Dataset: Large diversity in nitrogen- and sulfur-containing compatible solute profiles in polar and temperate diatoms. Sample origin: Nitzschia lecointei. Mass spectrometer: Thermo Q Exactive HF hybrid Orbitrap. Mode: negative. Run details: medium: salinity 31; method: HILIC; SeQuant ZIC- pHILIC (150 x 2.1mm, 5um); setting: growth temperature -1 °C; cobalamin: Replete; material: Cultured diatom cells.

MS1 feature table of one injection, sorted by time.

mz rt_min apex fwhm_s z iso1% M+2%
513.198 11.57 1.4e5 6 - - -
163.039 11.57 9.5e4 10 - - -
125.000 11.59 3.0e5 10 - - -
108.056 11.59 9.0e4 9 - - -
61.002 11.60 5.2e5 14 - - -
313.053 11.60 5.1e5 12 1 23 -
156.022 11.60 2.7e5 10 - - -
99.019 11.60 2.2e5 12 - - -
80.916 11.60 1.1e5 13 - - -
61.004 11.62 3.9e5 4 - - -
195.050 11.62 1.0e5 10 - - -
61.027 11.63 3.2e5 21 - - -
237.002 11.63 2.1e5 12 - - -
488.162 11.63 1.9e5 16 - - -
115.039 11.63 1.2e5 13 - - -
122.035 11.65 2.4e5 11 - - -
164.512 11.65 1.6e5 10 - - -
121.040 11.65 1.3e5 8 - - -
177.077 11.65 1.1e5 7 - - -
131.035 11.66 3.3e5 8 - - -
227.427 11.66 2.0e5 29 - - -
116.933 11.66 1.1e5 10 - - -
74.024 11.69 2.1e5 76 - - -
389.133 11.71 3.2e5 8 - - -
662.103 11.71 2.4e5 16 - - -
301.066 11.71 1.6e5 13 - - -
165.040 11.71 1.2e5 13 - - -
115.003 11.74 3.8e5 14 - - -
474.147 11.74 3.0e5 19 - - -
61.007 11.74 1.4e5 9 - - -
145.051 11.75 6.9e5 14 - - -
568.205 11.75 3.7e5 8 - - -
114.019 11.75 3.1e5 18 - - -
287.050 11.75 3.0e5 15 - - -
107.043 11.75 2.9e5 30 - - -
177.077 11.75 1.6e5 5 - - -
141.000 11.75 1.5e5 29 - - -
198.078 11.75 1.3e5 5 - - -
149.046 11.75 1.3e5 5 - - -
205.072 11.75 9.9e4 9 - - -
65.013 11.77 6.3e5 5 - - -
500.203 11.77 2.1e5 15 - - -
190.073 11.77 1.0e5 7 - - -
283.637 11.77 1.0e5 39 - - -
352.997 11.77 7.5e4 4 - - -
485.184 11.78 2.3e5 9 - - -
65.997 11.78 2.1e5 12 - - -
407.096 11.78 1.9e5 8 - - -
131.035 11.80 4.2e5 10 - - -
416.145 11.80 4.0e5 16 - - -
130.040 11.80 3.9e5 17 - - -
150.066 11.80 3.1e5 13 - - -
186.078 11.80 3.1e5 30 - - -
95.024 11.80 2.1e5 19 - - -
90.009 11.80 1.6e5 5 - - -
144.056 11.80 1.6e5 6 - - -
146.071 11.83 1.3e5 7 - - -
112.998 11.83 1.2e5 14 - - -
108.056 11.83 9.6e4 5 - - -
499.171 11.84 5.0e5 8 - - -
226.054 11.84 3.1e5 78 - - -
73.028 11.86 3.3e5 11 - - -
61.027 11.86 2.9e5 7 - - -
355.154 11.86 1.7e5 9 - - -
173.011 11.86 1.1e5 8 - - -
77.053 11.87 6.6e5 11 - - -
522.154 11.87 2.6e5 7 - - -
120.037 11.87 1.7e5 7 - - -
89.023 11.87 9.9e4 26 - - -
99.008 11.89 1.7e5 11 - - -
96.008 11.89 1.4e5 89 - - -
61.010 11.89 1.2e5 8 - - -
273.038 11.89 9.0e4 5 - - -
181.014 11.90 3.0e5 10 - - -
115.075 11.90 1.2e5 22 - - -
150.970 11.90 8.5e4 8 - - -
195.029 11.92 1.4e5 11 - - -
375.131 11.92 1.4e5 18 - - -
170.009 11.93 1.6e5 14 - - -
116.933 11.93 1.0e5 12 - - -
189.979 11.96 1.2e5 5 - - -
144.056 11.96 1.1e5 7 - - -
146.024 11.96 9.5e4 5 - - -
61.002 11.98 5.8e5 6 - - -
157.012 11.98 1.0e5 25 - - -
61.115 12.00 5.6e5 25 - - -
60.869 12.00 5.5e5 12 - - -
154.011 12.00 3.5e5 29 - - -
113.023 12.00 1.5e5 57 - - -
214.079 12.01 2.4e5 11 - - -
212.002 12.01 1.1e5 9 - - -
75.993 12.01 1.0e5 8 - - -
172.957 12.03 4.9e5 36 - - -
60.957 12.03 3.2e5 57 - - -
154.946 12.03 2.0e5 29 - - -
114.935 12.06 1.8e5 9 - - -
227.423 12.08 1.8e5 19 - - -
131.082 12.08 1.6e5 8 - - -
72.008 12.08 1.1e5 16 - - -
115.039 12.08 1.1e5 12 - - -
61.027 12.09 2.9e5 20 - - -
122.035 12.11 2.6e5 7 - - -
85.028 12.11 1.2e5 15 - - -
115.075 12.11 1.1e5 13 - - -
61.017 12.13 5.0e5 8 - - -
124.051 12.13 2.1e5 10 - - -
162.067 12.13 1.7e5 6 - - -
91.021 12.13 1.1e5 11 - - -
87.019 12.14 1.3e5 24 - - -
134.959 12.14 9.9e4 7 - - -
76.969 12.16 6.7e5 70 - - -
65.013 12.16 5.2e5 10 - - -
133.051 12.16 3.0e5 14 - - -
80.916 12.16 1.1e5 17 - - -
213.074 12.17 2.8e5 10 - - -
647.204 12.17 2.5e5 11 - - -
172.062 12.17 1.4e5 8 - - -
114.055 12.17 1.4e5 15 - - -
173.046 12.17 8.3e4 9 - - -
229.048 12.19 3.5e5 12 - - -
233.052 12.19 3.0e5 11 - - -
60.957 12.19 2.5e5 8 - - -
255.034 12.19 1.9e5 15 - - -
215.053 12.19 1.7e5 12 - - -
606.074 12.19 1.4e5 10 - - -
61.004 12.21 2.9e5 20 - - -
387.151 12.22 2.0e5 10 - - -
171.011 12.22 1.8e5 25 - - -
243.018 12.22 1.6e5 24 - - -
143.107 12.22 1.2e5 7 - - -
231.045 12.24 1.2e5 13 - - -
256.068 12.25 2.4e5 16 - - -
130.040 12.27 4.6e5 23 - - -
61.027 12.27 2.8e5 24 - - -
96.969 12.27 2.0e5 35 - - -
148.952 12.29 9.7e4 8 - - -
399.047 12.30 3.3e5 10 - - -
346.056 12.30 1.9e5 20 - - -
105.045 12.33 5.1e5 6 - - -
100.984 12.33 2.3e5 30 - - -
108.019 12.33 2.1e5 13 - - -
199.019 12.33 1.1e5 11 - - -
116.933 12.33 1.0e5 7 - - -
90.009 12.35 2.3e5 6 - - -
75.993 12.35 1.2e5 19 - - -
164.035 12.37 1.1e5 15 - - -
72.008 12.37 9.6e4 8 - - -
61.027 12.38 2.9e5 17 - - -
148.961 12.38 1.1e5 9 - - -
114.935 12.40 2.0e5 45 - - -
140.965 12.41 2.7e5 30 - - -
136.051 12.43 5.5e5 5 - - -
68.013 12.43 5.4e5 5 - - -
159.067 12.43 3.9e5 17 - - -
111.055 12.43 3.2e5 13 - - -
180.957 12.43 2.3e5 20 - - -
214.079 12.43 2.1e5 13 - - -
156.942 12.43 1.4e5 29 - - -
103.003 12.45 3.5e5 18 - - -
194.905 12.45 2.3e5 77 - - -
60.974 12.45 1.6e5 28 - - -
61.017 12.46 4.5e5 9 - - -
115.003 12.46 4.2e5 14 - - -
61.005 12.46 3.0e5 13 - - -
102.055 12.46 1.5e5 20 - - -
80.011 12.46 1.2e5 10 - - -
88.003 12.46 1.2e5 11 - - -
246.930 12.48 1.4e5 16 - - -
122.035 12.50 3.5e5 15 - - -
134.017 12.50 2.7e5 15 - - -
227.422 12.50 2.0e5 24 - - -
119.060 12.50 1.3e5 12 - - -
146.024 12.50 8.3e4 9 - - -
84.008 12.51 1.6e5 54 - - -
172.976 12.51 1.3e5 13 - - -
115.039 12.51 1.0e5 15 - - -
61.115 12.53 4.5e5 29 - - -
60.974 12.53 1.5e5 8 - - -
144.056 12.54 1.8e5 10 - - -
63.999 12.54 1.3e5 7 - - -
171.067 12.56 3.5e5 15 - - -
503.162 12.56 2.5e5 29 - - -
261.073 12.58 1.8e5 6 - - -
157.011 12.58 1.0e5 13 - - -
61.002 12.61 5.2e5 9 - - -
61.010 12.64 1.6e5 15 - - -
148.051 12.66 6.8e5 9 - - -
66.009 12.66 6.6e5 9 - - -
82.029 12.66 6.6e5 9 - - -
122.035 12.66 6.3e5 4 - - -
120.056 12.66 6.3e5 8 - - -
68.013 12.66 6.2e5 5 - - -
131.035 12.66 6.0e5 9 - - -
163.062 12.66 5.8e5 9 - - -
82.040 12.66 5.7e5 6 - - -
157.051 12.66 5.6e5 13 - - -
150.066 12.66 5.5e5 9 - - -
171.067 12.66 5.1e5 6 - - -
121.051 12.66 5.1e5 6 - - -
123.055 12.66 5.0e5 6 - - -
